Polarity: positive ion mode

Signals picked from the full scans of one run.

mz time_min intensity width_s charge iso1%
702.864 16.91 2.8e1 4 - -
605.890 16.91 2.2e1 4 - -
365.894 16.91 1.2e1 4 - -
664.660 16.92 6.6e1 10 - -
605.577 16.92 5.9e1 6 - -
661.636 16.92 5.0e1 5 - -
639.658 16.92 3.6e1 15 - -
513.529 16.92 2.2e1 6 - -
452.417 16.92 2.0e1 6 - -
147.933 16.92 1.6e1 4 - -
467.433 16.92 1.3e1 6 - -
628.566 16.93 4.8e1 7 - -
700.679 16.93 4.2e1 4 - -
469.921 16.93 3.9e1 5 - -
518.474 16.93 3.2e1 5 - -
102.093 16.93 2.2e1 9 - -
683.633 16.93 1.9e1 3 - -
385.300 16.93 1.6e1 4 - -
559.382 16.93 1.2e1 4 - -
362.928 16.94 6.3e1 13 - -
575.527 16.94 4.9e1 4 - -
649.650 16.94 4.8e1 4 - -
533.476 16.94 4.2e1 6 - -
713.681 16.94 1.9e1 4 - -
516.449 16.94 1.9e1 4 - -
619.436 16.94 1.7e1 5 - -
597.600 16.95 4.5e1 2 - -
721.594 16.95 4.3e1 5 - -
556.581 16.95 3.9e1 7 - -
653.672 16.95 3.7e1 6 - -
734.770 16.95 3.5e1 4 - -
527.531 16.95 2.8e1 4 - -
557.480 16.95 2.1e1 4 - -
612.533 16.96 3.4e1 5 - -
644.614 16.96 6.8e1 10 - -
498.900 16.96 4.4e1 3 - -
586.524 16.96 4.4e1 7 - -
640.568 16.96 3.7e1 3 - -
484.489 16.96 2.8e1 5 - -
464.424 16.96 2.0e1 3 - -
719.720 16.96 2.0e1 4 - -
495.467 16.96 1.8e1 4 - -
197.973 16.96 1.7e1 8 - -
674.644 16.97 6.5e1 4 - -
593.582 16.97 6.5e1 22 - -
626.666 16.97 2.7e1 9 - -
355.270 16.97 2.5e1 4 - -
571.603 16.97 2.2e1 4 - -
721.748 16.97 1.4e1 5 - -
624.644 16.98 6.3e1 4 - -
617.571 16.98 4.3e1 5 - -
555.574 16.98 3.3e1 8 - -
480.462 16.98 2.5e1 4 - -
462.854 16.98 2.0e1 7 - -
441.318 16.98 1.7e1 3 - -
685.442 16.99 5.3e1 6 - -
584.594 16.99 4.4e1 7 - -
340.034 16.99 4.0e1 4 - -
506.466 16.99 3.9e1 3 - -
697.648 17.00 7.2e1 4 - -
678.689 17.00 6.6e1 4 - -
226.183 17.00 5.3e1 3 - -
571.467 17.00 3.2e1 3 - -
838.824 17.00 2.8e1 4 - -
278.213 17.00 1.8e1 3 - -
284.182 17.01 5.7e1 3 - -
303.307 17.01 4.2e1 4 - -
341.355 17.01 2.7e1 5 - -
532.478 17.01 4.3e1 6 - -
361.325 17.01 3.1e1 4 - -
254.248 17.01 2.4e1 3 - -
666.832 17.02 1.3e1 6 - -
565.554 17.03 6.2e1 5 - -
702.688 17.03 4.3e1 4 - -
498.502 17.03 4.2e1 4 - -
599.534 17.03 4.2e1 5 - -
136.019 17.03 1.8e1 2 - -
617.585 17.04 6.0e1 5 - -
566.883 17.04 4.6e1 3 - -
469.935 17.04 2.9e1 5 - -
186.149 17.04 2.6e1 8 - -
619.590 17.05 5.9e1 5 - -
393.303 17.05 4.8e1 3 - -
717.692 17.05 3.1e1 4 - -
518.459 17.05 3.1e1 5 - -
415.299 17.05 1.6e1 4 - -
553.548 17.06 6.2e1 13 - -
702.873 17.06 5.3e1 6 - -
583.597 17.06 5.2e1 5 - -
665.661 17.06 4.8e1 9 - -
519.458 17.06 3.0e1 10 - -
490.429 17.06 2.2e1 5 - -
809.864 17.06 2.1e1 2 - -
729.722 17.06 1.8e1 5 - -
628.576 17.06 7.1e1 8 - -
614.562 17.06 7.0e1 11 - -
633.609 17.06 5.4e1 6 - -
146.982 17.06 4.8e1 34 - -
482.465 17.06 4.0e1 4 1 49
575.419 17.06 3.9e1 3 - -
563.531 17.07 6.9e1 45 - -
546.501 17.07 6.2e1 24 - -
656.603 17.07 5.7e1 7 - -
469.927 17.07 3.8e1 8 - -
584.507 17.07 3.5e1 6 - -
521.484 17.07 3.5e1 7 - -
585.506 17.07 3.5e1 2 - -
545.486 17.07 3.4e1 8 - -
514.528 17.07 3.2e1 6 - -
640.668 17.07 3.2e1 4 - -
516.454 17.07 2.5e1 3 - -
747.758 17.07 1.4e1 5 - -
841.828 17.07 1.3e1 5 - -
692.704 17.08 7.0e1 7 - -
686.656 17.08 6.1e1 15 1 60
603.556 17.08 5.6e1 4 - -
637.647 17.08 5.3e1 14 - -
668.615 17.08 5.1e1 6 - -
559.492 17.08 4.0e1 28 - -
478.446 17.08 2.9e1 4 - -
504.457 17.08 2.7e1 7 - -
111.017 17.08 1.7e1 7 - -
526.539 17.09 6.8e1 4 - -
718.724 17.09 4.3e1 12 - -
742.709 17.09 2.7e1 4 - -
534.496 17.10 7.2e1 4 - -
487.361 17.10 5.8e1 4 - -
645.609 17.10 5.8e1 9 - -
702.689 17.10 5.5e1 11 - -
541.548 17.10 4.8e1 5 - -
518.465 17.10 4.2e1 4 - -
587.518 17.10 4.1e1 4 - -
537.916 17.10 3.2e1 5 - -
599.514 17.10 3.2e1 7 - -
715.679 17.10 2.9e1 4 - -
681.714 17.10 2.5e1 4 - -
149.933 17.10 2.1e1 10 - -
485.376 17.10 2.1e1 3 - -
806.768 17.10 1.2e1 5 - -
589.547 17.11 6.0e1 18 - -
549.511 17.11 5.5e1 13 - -
570.588 17.11 5.4e1 10 - -
575.530 17.11 5.2e1 8 - -
706.714 17.11 5.2e1 12 - -
740.696 17.11 2.8e1 3 - -
197.974 17.11 2.0e1 4 - -
543.556 17.11 1.9e1 4 - -
510.502 17.12 6.5e1 11 - -
584.605 17.12 4.8e1 6 - -
734.783 17.12 4.8e1 6 - -
523.501 17.12 4.1e1 6 - -
726.676 17.12 3.3e1 5 - -
710.676 17.12 3.1e1 4 - -
112.111 17.12 1.6e1 4 - -
508.488 17.12 5.7e1 8 - -
677.661 17.12 5.4e1 6 - -
659.638 17.12 4.5e1 6 - -
494.474 17.12 4.4e1 6 - -
530.845 17.12 3.8e1 9 - -
492.456 17.12 3.8e1 9 - -
691.696 17.12 3.7e1 10 - -
870.773 17.12 3.1e1 12 - -
537.911 17.12 2.5e1 18 - -
444.335 17.12 2.4e1 2 - -
102.092 17.12 2.4e1 3 - -
503.435 17.12 2.2e1 5 - -
600.555 17.13 6.7e1 6 - -
690.684 17.13 6.6e1 13 - -
572.513 17.13 6.0e1 5 - -
597.602 17.13 5.6e1 6 - -
673.646 17.13 4.4e1 4 - -
469.924 17.13 4.4e1 6 - -
518.474 17.13 4.1e1 5 - -
754.721 17.13 2.2e1 5 - -
713.654 17.13 2.0e1 6 - -
877.852 17.13 1.6e1 5 - -
617.579 17.14 6.1e1 9 - -
549.519 17.14 6.0e1 9 - -
615.559 17.14 4.5e1 14 - -
527.541 17.14 3.9e1 9 - -
657.604 17.14 3.8e1 9 - -
519.472 17.14 3.7e1 6 - -
653.569 17.14 2.7e1 4 - -
628.575 17.15 7.0e1 8 - -
512.510 17.15 6.1e1 10 - -
634.873 17.15 5.9e1 11 - -
611.618 17.15 5.7e1 4 - -
640.582 17.15 5.5e1 7 - -
537.520 17.15 5.5e1 6 - -
504.449 17.15 3.5e1 6 - -
605.899 17.15 3.2e1 6 - -
462.853 17.15 2.7e1 7 - -
740.705 17.15 2.2e1 4 - -
688.669 17.16 7.1e1 21 - -
498.897 17.16 6.6e1 11 - -
508.480 17.16 6.4e1 7 - -
496.482 17.16 6.1e1 10 1 42
585.511 17.16 4.6e1 5 - -
679.679 17.16 4.2e1 3 - -
484.480 17.16 4.0e1 5 - -
707.708 17.16 3.0e1 6 - -
393.302 17.16 3.0e1 4 - -
495.473 17.16 2.9e1 6 - -
715.705 17.16 2.5e1 4 - -
507.460 17.16 2.5e1 5 - -
493.462 17.16 2.5e1 6 - -
512.519 17.17 6.2e1 12 - -
637.634 17.17 6.2e1 6 - -
520.478 17.17 5.7e1 6 - -
631.599 17.17 5.3e1 4 - -
482.474 17.17 4.5e1 6 - -
355.287 17.17 3.5e1 6 - -
556.587 17.17 3.0e1 3 - -
642.592 17.17 7.1e1 9 - -
510.496 17.17 6.8e1 6 - -
684.645 17.17 5.5e1 10 - -
586.538 17.17 5.5e1 4 - -
506.472 17.17 4.6e1 15 - -
710.661 17.17 3.0e1 3 - -
724.658 17.17 2.9e1 6 - -
470.458 17.17 2.5e1 4 - -
447.903 17.17 1.6e1 4 - -
680.483 17.18 7.1e1 7 - -
603.564 17.18 6.4e1 27 - -
629.579 17.18 4.9e1 9 - -
688.457 17.18 4.5e1 4 - -
625.647 17.18 4.4e1 4 - -
525.514 17.18 4.1e1 5 - -
355.277 17.18 3.7e1 6 - -
671.628 17.18 3.2e1 11 - -
528.539 17.18 3.1e1 4 - -
400.323 17.18 2.8e1 4 - -
147.934 17.18 2.2e1 19 - -
1075.718 17.18 1.7e1 4 - -
569.584 17.19 5.4e1 11 - -
559.500 17.19 4.1e1 3 - -
697.645 17.19 3.3e1 5 - -
732.740 17.19 3.0e1 4 - -
136.022 17.19 1.7e1 15 - -
633.617 17.20 6.7e1 4 - -
531.389 17.20 6.6e1 4 - -
651.654 17.20 5.5e1 7 - -
721.555 17.20 5.1e1 4 - -
747.521 17.20 4.7e1 6 - -
728.709 17.20 4.4e1 9 - -
714.690 17.20 4.1e1 3 1 73
645.617 17.21 6.4e1 10 - -
634.884 17.21 6.4e1 4 - -
617.569 17.21 5.8e1 4 - -
753.422 17.21 5.5e1 8 - -
584.613 17.21 4.8e1 4 - -
698.654 17.21 4.8e1 5 - -
1083.775 17.21 4.7e1 5 1 70
777.538 17.21 4.4e1 8 - -
129.990 17.21 3.8e1 15 - -
571.486 17.21 3.4e1 5 - -
748.535 17.21 3.4e1 4 - -
731.495 17.21 3.2e1 4 - -
500.511 17.21 3.1e1 12 - -
557.464 17.21 2.7e1 7 - -
170.098 17.21 1.7e1 7 - -
631.591 17.22 6.2e1 27 - -
511.494 17.22 3.7e1 5 - -
597.617 17.23 6.2e1 11 - -
413.269 17.23 5.8e1 12 - -
521.481 17.23 4.2e1 4 - -
513.517 17.23 3.4e1 6 - -
326.879 17.23 3.2e1 9 - -
576.392 17.23 1.5e1 4 - -
520.487 17.23 6.7e1 10 - -
702.859 17.23 6.6e1 12 - -
532.481 17.23 6.6e1 14 - -
555.571 17.23 5.0e1 3 - -
498.498 17.23 5.0e1 7 - -
542.564 17.23 4.1e1 4 - -
242.929 17.23 1.3e1 4 - -
792.782 17.23 1.3e1 2 - -
567.563 17.24 6.6e1 5 - -
469.922 17.24 4.6e1 6 - -
523.495 17.24 4.5e1 9 - -
712.670 17.24 4.5e1 7 1 54
587.528 17.24 4.5e1 7 - -
496.481 17.25 6.7e1 10 - -
680.682 17.25 5.7e1 13 - -
770.838 17.25 5.7e1 12 - -
665.672 17.25 5.5e1 10 - -
741.861 17.25 3.5e1 6 - -
699.637 17.25 2.8e1 5 - -
724.691 17.25 2.7e1 3 - -
507.472 17.25 2.6e1 4 - -
464.421 17.25 2.4e1 2 - -
452.417 17.25 2.3e1 12 - -
945.840 17.25 1.8e1 2 - -
567.574 17.26 7.0e1 5 - -
575.531 17.26 6.5e1 6 - -
541.556 17.26 4.9e1 6 - -
665.661 17.26 4.6e1 5 - -
730.720 17.26 3.7e1 4 - -
516.454 17.26 2.1e1 5 - -
551.530 17.27 7.2e1 20 - -
508.486 17.27 6.6e1 19 - -
628.583 17.27 6.5e1 3 - -
677.665 17.27 4.8e1 11 - -
498.508 17.27 3.7e1 3 - -
488.366 17.27 3.5e1 3 - -
685.178 17.27 1.8e1 3 - -
565.546 17.28 7.2e1 24 - -
556.571 17.28 5.8e1 13 - -
734.768 17.28 5.5e1 10 - -
561.513 17.28 4.6e1 6 - -
703.693 17.28 3.2e1 6 - -
744.731 17.28 2.9e1 5 - -
710.688 17.28 2.5e1 5 - -
499.511 17.28 2.4e1 8 - -
478.438 17.28 2.4e1 5 - -
729.696 17.28 2.1e1 3 - -
754.712 17.28 2.0e1 5 - -
471.344 17.28 1.8e1 4 - -
537.516 17.28 5.2e1 9 - -
530.843 17.28 2.9e1 3 - -
438.407 17.28 1.9e1 4 - -
1110.796 17.28 1.7e1 5 - -
633.614 17.29 6.5e1 5 - -
692.708 17.29 5.7e1 6 - -
802.797 17.29 4.1e1 12 - -
599.528 17.29 4.1e1 6 - -
544.480 17.29 3.7e1 14 - -
733.725 17.29 1.8e1 6 - -
539.530 17.30 6.2e1 23 - -
494.467 17.30 4.1e1 6 - -
480.453 17.30 3.3e1 4 - -
627.548 17.30 2.8e1 5 - -
440.424 17.30 1.4e1 5 - -
672.635 17.31 7.1e1 4 - -
611.624 17.31 6.0e1 7 - -
558.501 17.31 4.4e1 3 - -
573.511 17.31 4.3e1 4 - -
521.491 17.31 3.8e1 7 - -
401.940 17.31 3.5e1 5 - -
527.428 17.31 1.7e1 6 - -
838.830 17.32 5.0e1 20 - -
629.584 17.32 4.7e1 6 - -
718.715 17.32 4.4e1 6 - -
401.935 17.32 4.2e1 5 - -
679.684 17.32 4.0e1 6 - -
732.731 17.32 3.2e1 7 - -
466.425 17.32 3.0e1 7 - -
698.210 17.32 2.7e1 10 - -
186.148 17.32 2.6e1 12 - -
685.215 17.32 2.3e1 4 - -
777.549 17.32 1.3e1 4 - -
609.603 17.33 7.2e1 6 - -
553.545 17.33 7.0e1 21 - -
581.573 17.33 6.2e1 4 - -
684.204 17.33 3.1e1 7 - -
465.424 17.33 1.7e1 4 - -
589.540 17.34 6.1e1 7 - -
469.931 17.34 5.2e1 7 - -
514.531 17.34 4.4e1 5 - -
721.578 17.34 3.9e1 5 - -
528.540 17.34 3.5e1 5 - -
537.907 17.34 3.0e1 9 - -
497.489 17.34 2.9e1 4 - -
625.547 17.34 2.9e1 5 - -
569.460 17.34 1.8e1 3 - -
637.638 17.34 6.2e1 7 - -
642.589 17.34 6.0e1 3 - -
677.676 17.34 4.5e1 5 - -
355.281 17.34 4.5e1 12 - -
535.498 17.34 4.5e1 21 - -
612.531 17.34 4.4e1 3 - -
549.521 17.34 4.4e1 2 - -
545.468 17.34 3.8e1 4 - -
521.482 17.34 3.4e1 5 - -
938.782 17.34 2.9e1 6 - -
490.434 17.34 2.8e1 7 - -
400.319 17.34 2.6e1 5 - -
304.973 17.34 1.8e1 4 - -
454.446 17.34 1.7e1 3 - -
619.592 17.35 6.5e1 4 - -
487.368 17.35 6.4e1 3 - -
597.605 17.35 6.1e1 7 - -
575.522 17.35 5.8e1 4 - -
704.709 17.35 5.5e1 5 - -
518.462 17.35 3.8e1 5 - -
492.440 17.35 3.4e1 6 - -
760.755 17.35 2.8e1 2 - -
571.590 17.35 2.1e1 4 - -
690.688 17.36 7.1e1 15 - -
498.897 17.36 6.9e1 5 - -
586.527 17.36 6.7e1 7 - -
634.878 17.36 6.2e1 8 - -
708.498 17.36 4.4e1 6 - -
710.669 17.36 4.2e1 4 - -
482.473 17.36 3.8e1 4 - -
537.917 17.36 3.4e1 3 - -
504.450 17.36 3.2e1 6 - -
575.419 17.36 2.8e1 3 - -
102.129 17.36 1.3e1 6 - -
688.664 17.37 7.1e1 17 - -
